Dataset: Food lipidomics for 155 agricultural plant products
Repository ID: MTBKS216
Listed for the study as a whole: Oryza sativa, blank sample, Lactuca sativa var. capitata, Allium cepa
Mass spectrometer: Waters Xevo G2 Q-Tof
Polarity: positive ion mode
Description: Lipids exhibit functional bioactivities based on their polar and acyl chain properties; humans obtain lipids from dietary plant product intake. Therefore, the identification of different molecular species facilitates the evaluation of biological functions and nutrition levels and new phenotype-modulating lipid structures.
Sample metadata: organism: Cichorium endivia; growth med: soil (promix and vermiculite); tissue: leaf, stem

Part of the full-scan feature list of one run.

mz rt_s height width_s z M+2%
1518.066 240 5.6e3 9 1 -
597.489 240 4.2e3 8 - -
760.526 240 1.7e3 13 - -
1484.066 240 1.6e3 11 - -
740.519 242 2.1e5 13 1 12
704.519 242 1.1e5 8 1 12
1469.056 242 4.5e4 8 1 49
575.501 242 4.2e4 8 1 -
687.492 242 2.6e4 8 1 10
577.515 242 1.8e4 8 1 -
766.554 242 1.6e4 8 - -
1428.010 242 1.4e4 8 1 -
1522.082 242 9.9e3 13 - -
749.529 242 8.4e3 6 1 -
1524.090 242 5.5e3 8 - -
1489.049 242 2.6e3 6 1 -
935.646 244 1.1e5 9 - -
601.515 244 6.0e3 13 1 -
678.504 244 3.1e3 11 - -
313.275 244 2.6e3 21 - -
840.623 244 1.9e3 15 - -
732.550 246 2.5e4 9 1 12
730.535 246 2.3e4 9 1 -
713.510 246 3.8e3 9 - -
430.376 246 3.5e3 9 - -
555.513 246 2.8e3 7 - -
690.507 246 2.2e3 9 - -
770.575 248 8.8e4 7 1 13
960.662 248 3.5e4 11 1 -
808.583 248 1.1e4 11 - -
1540.131 248 6.1e3 9 - -
1472.082 248 5.6e3 9 - -
1512.120 248 3.0e3 9 - -
903.565 248 2.3e3 13 1 -
810.580 248 1.8e3 24 - -
758.567 250 1.5e6 8 1 12
1516.133 250 5.8e4 9 1 -
1520.148 250 2.1e3 6 - -
716.520 253 4.4e5 8 1 -
796.591 253 1.8e5 6 1 16
1474.086 253 5.3e4 8 1 -
1432.040 253 5.1e4 13 - -
617.512 253 2.5e4 6 1 -
1495.078 253 1.5e4 13 - -
719.530 253 8.7e3 8 1 -
905.505 253 6.3e3 11 - -
1477.095 253 6.3e3 8 - -
1500.103 255 1.0e4 8 1 49
1542.148 255 1.0e4 11 1 -
1447.073 255 7.3e3 13 1 -
746.566 255 5.7e3 19 1 -
556.529 255 3.7e3 13 - -
779.554 255 2.7e3 15 - -
784.582 257 4.5e5 11 1 14
742.536 257 6.7e4 9 1 12
706.535 257 2.6e4 9 - -
577.517 257 1.4e4 11 1 -
1473.092 257 6.5e3 15 - -
1568.161 257 4.6e3 9 1 -
689.510 257 4.3e3 7 - -
1526.113 257 3.1e3 11 - -
1458.049 257 2.7e3 9 1 -
631.511 259 1.4e4 7 - -
613.482 259 4.3e3 13 - -
430.378 261 3.1e4 7 1 -
732.551 261 1.8e4 9 1 -
429.369 261 1.5e4 9 - -
768.551 261 1.2e4 9 - -
603.531 261 4.5e3 17 1 -
551.422 261 4.1e3 13 1 -
778.543 261 3.0e3 11 - -
772.589 263 9.4e4 9 1 14
810.596 263 2.2e4 13 1 -
734.567 263 1.1e4 9 - -
313.272 263 4.8e3 11 - -
925.522 263 3.6e3 13 1 -
594.518 263 2.8e3 6 - -
715.518 263 2.0e3 11 - -
603.524 263 1.9e3 32 - -
962.676 265 3.0e4 8 1 -
798.606 267 5.0e4 8 1 14
620.530 267 1.8e3 8 - -
907.519 270 3.9e5 8 1 41
718.536 270 1.9e4 10 1 9
906.509 270 1.1e4 12 - -
569.430 270 4.8e3 15 1 -
568.430 270 2.6e3 14 - -
760.582 272 2.2e5 14 1 13
921.500 272 2.7e3 8 - -
632.523 274 6.1e4 7 1 -
615.496 274 6.8e3 8 - -
967.542 275 7.3e3 9 - -
407.422 275 5.9e3 9 - -
963.587 275 3.8e3 7 1 28
969.548 275 2.9e3 7 - -
802.631 275 2.3e3 7 1 -
786.597 277 1.5e5 11 1 14
744.551 277 1.7e4 8 1 -
824.619 277 3.4e3 6 - -
597.487 277 2.2e3 6 - -
540.535 277 1.6e3 4 - -
445.366 278 3.6e3 9 - -
770.566 280 9.6e3 6 1 -
889.508 280 8.8e3 6 1 36
812.614 281 1.8e4 14 1 -
774.604 281 1.3e4 9 1 14
537.533 281 5.2e3 6 - -
815.627 283 2.0e3 12 - -
965.697 283 1.9e3 7 - -
907.519 284 9.5e4 8 1 42
906.509 284 2.6e3 9 - -
568.422 284 1.8e3 14 - -
608.523 287 8.1e4 8 1 10
800.623 287 1.0e4 8 1 -
313.273 287 2.4e3 8 - -
649.545 287 1.9e3 17 - -
650.567 287 1.7e3 8 - -
816.655 289 6.9e4 6 1 16
591.497 289 1.1e4 8 - -
429.370 289 9.8e3 9 1 -
842.676 289 3.5e3 9 - -
634.540 291 8.2e4 7 1 11
617.513 291 7.6e3 9 - -
573.488 291 4.2e3 12 - -
596.524 291 2.7e3 9 - -
676.571 291 1.8e3 12 - -
599.503 294 4.0e3 8 - -
891.528 295 8.1e4 7 1 39
451.356 295 5.4e3 5 1 -
895.536 295 3.1e3 7 1 -
890.523 296 9.6e3 7 - -
800.657 296 5.2e3 7 1 -
904.568 296 1.7e3 8 - -
640.587 297 3.1e3 3 - -
788.616 298 1.9e4 12 1 13
430.372 300 1.7e3 7 - -
830.672 302 1.5e4 6 1 17
909.538 302 7.9e3 8 1 35
668.617 302 2.1e3 6 - -
610.539 303 2.0e5 7 1 9
663.453 303 3.1e4 6 1 10
313.273 303 2.0e4 7 1 -
337.273 303 1.2e4 8 1 -
680.480 303 6.9e3 7 1 -
772.587 303 5.2e3 9 1 -
651.570 303 3.3e3 6 - -
903.565 303 2.4e3 17 - -
615.497 305 6.8e3 6 1 -
593.515 305 6.5e3 8 - -
435.453 305 3.2e3 6 - -
551.425 305 2.4e3 13 - -
453.464 305 2.1e3 7 - -
409.382 307 7.3e3 13 1 -
800.658 307 3.5e3 6 - -
926.541 307 2.6e3 8 - -
636.555 308 3.2e4 6 1 -
575.503 308 2.2e4 10 1 10
814.633 308 7.4e3 12 1 -
565.566 308 6.6e3 6 - -
601.514 308 2.0e3 6 - -
885.552 310 7.2e4 6 1 -
654.602 310 3.9e4 5 1 -
553.438 310 6.3e3 8 1 9
1547.147 312 1.2e4 5 1 85
895.419 313 3.7e3 8 - -
1340.309 313 2.4e3 5 2 -
895.362 313 1.6e3 8 - -
893.541 314 6.9e5 10 1 37
892.534 315 9.5e4 8 - -
570.442 317 9.3e3 14 1 10
937.533 317 4.3e3 8 1 59
571.445 317 3.8e3 16 1 -
844.686 318 5.2e4 6 1 15
907.521 318 5.3e3 7 - -
908.521 318 5.1e3 9 - -
682.631 318 4.9e3 6 1 -
552.431 319 3.7e4 16 1 13
886.555 319 5.8e3 10 1 -
788.618 319 3.2e3 12 1 -
1019.747 319 2.3e3 4 - -
786.599 319 2.3e3 16 1 -
852.669 321 1.5e4 7 1 -
952.585 321 2.5e3 10 - -
756.548 321 1.9e3 34 - -
759.573 321 1.8e3 33 - -
612.555 323 2.5e4 6 1 -
953.563 323 1.3e4 8 - -
429.372 323 9.2e3 11 - -
656.619 323 8.4e3 8 - -
956.569 323 1.9e3 9 - -
828.690 325 7.7e3 18 1 -
488.481 325 4.2e3 10 - -
815.640 325 1.8e3 20 - -
535.429 327 2.6e4 12 1 10
668.618 327 2.2e4 8 1 11
749.623 327 1.8e4 8 1 -
785.662 327 5.1e3 8 - -
577.518 327 2.9e3 6 - -
578.520 329 2.8e3 14 - -
868.543 329 2.1e3 8 - -
782.571 329 2.0e3 43 - -
858.704 331 1.1e4 8 - -
903.563 331 3.0e3 11 1 -
893.546 333 2.1e5 8 1 40
852.675 333 1.9e4 8 1 -
800.618 333 1.9e4 8 1 21
638.575 333 1.2e4 6 - -
952.603 333 2.0e3 7 - -
892.539 335 1.8e4 7 - -
866.688 335 9.6e3 14 1 -
550.420 335 2.1e3 7 - -
551.425 337 3.0e3 27 - -
640.625 338 8.9e3 6 1 -
563.506 338 5.3e3 7 - -
670.634 338 4.7e3 4 1 -
854.689 339 9.0e4 6 1 19
1072.775 339 3.0e3 8 - -
397.383 339 2.0e3 7 - -
652.625 340 1.6e4 7 1 -
915.567 340 2.2e3 9 1 -
682.635 342 2.6e5 7 1 12
1364.273 342 8.4e3 5 1 -
740.691 342 3.2e3 6 - -
992.614 342 1.9e3 9 - -
1002.763 342 1.7e3 17 1 -
880.702 343 3.3e3 9 - -
978.756 343 2.0e3 7 - -
816.651 344 1.1e4 12 1 15
872.718 346 4.3e4 9 1 15
869.557 346 2.9e4 11 1 -
826.631 346 7.6e3 9 1 -
758.569 346 4.3e3 38 - -
589.518 346 2.1e3 7 - -
842.678 348 3.2e4 12 - -
1046.773 348 1.3e4 11 - -
814.631 348 6.5e3 11 1 -
887.572 348 5.0e3 12 1 17
903.563 348 4.2e3 6 1 -
865.733 348 1.9e3 12 - -
1052.777 350 5.8e4 8 1 23
855.690 350 3.0e4 8 - -
1057.741 350 1.9e3 8 - -
714.507 350 1.6e3 35 - -
684.649 352 4.3e4 8 1 -
868.700 352 2.5e4 14 1 -
802.637 352 3.0e3 12 - -
395.367 352 2.9e3 8 - -
935.580 352 1.8e3 10 - -
856.700 356 1.2e5 12 1 19
666.638 356 1.1e5 7 1 12
696.650 356 2.7e4 5 - -
798.639 356 9.8e3 7 - -
535.509 356 4.8e3 12 1 -
864.725 356 3.2e3 14 - -
698.657 356 2.8e3 7 - -
725.697 356 2.6e3 5 - -
425.286 356 2.3e3 12 - -
856.703 358 1.1e5 17 1 21
397.384 358 4.5e3 7 1 -
489.467 360 1.0e4 7 - -
517.502 360 9.7e3 13 - -
783.649 360 5.1e3 7 1 -
516.514 360 5.0e3 9 - -
830.681 362 6.0e4 8 1 -
828.647 362 5.2e4 7 1 -
818.686 362 2.0e4 6 1 17
882.718 362 1.4e4 7 1 -
747.606 362 1.2e4 16 1 13
395.370 362 4.5e3 9 1 -
765.623 362 2.5e3 7 1 -
886.743 362 2.3e3 22 - -
1002.781 362 1.6e3 11 - -
519.476 364 5.7e4 8 - -
872.456 364 5.4e3 14 - -
871.421 364 4.0e3 14 - -
871.571 366 1.1e6 10 1 18
871.817 366 1.7e3 10 - -
844.695 368 2.7e4 20 1 -
668.654 368 1.7e4 8 1 -
1054.793 368 6.7e3 10 - -
871.719 368 5.6e3 8 1 -
871.373 368 3.0e3 14 - -
397.382 369 1.4e4 12 - -
569.434 369 8.2e3 16 - -
1022.787 369 6.6e3 10 - -
401.289 369 6.3e3 20 - -
568.426 369 4.4e3 18 - -
710.662 372 6.8e4 8 - -
833.703 372 5.3e4 8 1 -
782.638 372 1.1e4 6 - -
680.652 372 8.5e3 8 - -
568.420 372 3.5e3 14 - -
524.501 372 2.1e3 23 - -
165.126 372 2.0e3 10 - -
900.743 374 2.6e4 6 - -
1048.796 374 1.5e4 10 1 21
870.697 374 1.4e4 16 - -
507.476 374 7.5e3 25 1 -
570.429 374 1.8e3 23 - -
875.576 376 2.9e3 8 - -
1074.809 376 2.5e3 9 1 20
714.510 376 2.2e3 18 1 -
858.710 378 3.9e4 9 1 17
842.655 378 5.0e3 8 - -
872.709 378 1.8e3 13 - -
533.489 380 7.9e3 6 1 -
1030.784 380 7.4e3 7 1 26
744.588 380 2.9e3 6 - -
714.503 380 1.6e3 49 1 -
884.727 381 7.9e3 11 1 14
682.660 381 2.2e3 15 - -
758.563 381 1.7e3 43 - -
712.675 382 8.1e3 6 1 -
648.603 382 4.6e3 6 1 -
682.669 382 2.5e3 12 - -
690.516 382 1.9e3 11 - -
892.753 383 2.3e3 18 1 -
1056.807 384 5.1e3 7 1 20
553.436 386 3.7e4 19 1 10
1024.798 386 2.5e4 7 1 22
694.665 386 1.7e4 6 1 -
552.429 386 9.3e3 17 - -
724.681 386 2.5e3 8 1 27
491.482 386 1.9e3 8 1 -
820.696 387 7.5e3 6 - -
1050.815 389 7.3e3 5 1 -
846.716 390 1.8e3 13 - -
780.622 390 2.8e3 8 1 -
545.526 391 6.4e3 6 1 -
829.705 391 5.9e3 7 1 -
856.676 391 3.6e3 7 1 -
563.538 391 2.3e3 13 - -
782.640 392 3.0e3 12 - -
694.632 392 2.0e3 10 - -
872.722 394 5.0e3 12 1 -
605.559 394 4.9e3 6 - -
547.505 395 8.0e4 7 1 10
517.495 395 2.2e4 7 1 -
606.572 395 3.8e3 6 1 -
1094.009 395 3.1e3 6 1 -
697.689 395 1.9e3 6 - -
1032.796 397 1.7e3 4 - -
872.712 398 5.4e3 14 1 17
860.728 400 5.4e3 7 1 -
1462.976 400 1.7e3 19 1 -
738.693 401 1.6e4 5 1 14
1058.818 401 1.6e3 8 1 -
535.506 402 2.3e4 20 1 7
776.674 402 3.7e3 6 - -
1026.817 402 3.7e3 5 1 16
928.779 403 3.1e3 6 1 -
886.749 403 2.6e3 5 1 -
552.533 403 6.2e3 20 1 -
850.616 404 3.0e3 4 1 23
1052.832 408 3.0e3 7 1 -
749.623 408 2.4e3 6 1 -
553.529 408 2.1e3 5 - -
898.736 409 1.6e3 10 1 28
561.521 410 1.8e3 4 - -
681.610 412 2.0e3 3 1 19
296.258 413 7.8e3 6 1 -
557.526 413 4.4e3 6 1 -
864.626 414 4.2e4 6 1 24
848.727 414 1.7e4 5 1 18
574.553 414 9.1e3 6 1 6
722.698 414 5.5e3 6 1 17
1464.971 414 2.2e3 8 - -
889.750 414 1.9e3 5 - -
829.697 415 3.1e3 6 1 -
922.684 415 2.4e3 5 1 39
519.510 419 6.4e3 4 1 12
1464.982 419 2.6e3 20 1 -
722.662 420 3.8e3 6 - -
580.458 420 2.2e3 8 - -
766.644 422 2.2e4 5 1 -
493.495 422 6.1e3 22 - -
510.522 422 4.6e3 19 1 -
855.513 423 5.7e3 4 1 105
749.613 423 4.1e3 6 1 -
748.610 423 4.0e3 5 - -
575.534 425 5.0e3 5 - -
594.475 425 3.5e3 12 - -
900.756 425 2.1e3 12 1 36
812.647 426 6.1e4 6 1 19
795.622 426 1.2e4 6 1 19
853.675 426 7.7e3 6 - -
854.682 426 7.2e3 6 1 -
901.517 426 3.6e3 5 1 93
197.081 427 5.6e3 6 - -
545.525 427 5.4e3 5 1 -
698.580 427 5.1e3 7 1 -
1466.992 427 1.9e3 12 - -
904.531 427 1.9e3 2 1 -
768.658 428 1.2e4 5 1 -
804.703 428 4.7e3 5 1 -
751.631 428 3.2e3 7 1 -
750.623 428 2.7e3 6 - -
860.522 428 1.6e3 6 - -
859.533 429 3.6e3 6 1 12
890.716 431 3.9e4 5 1 19
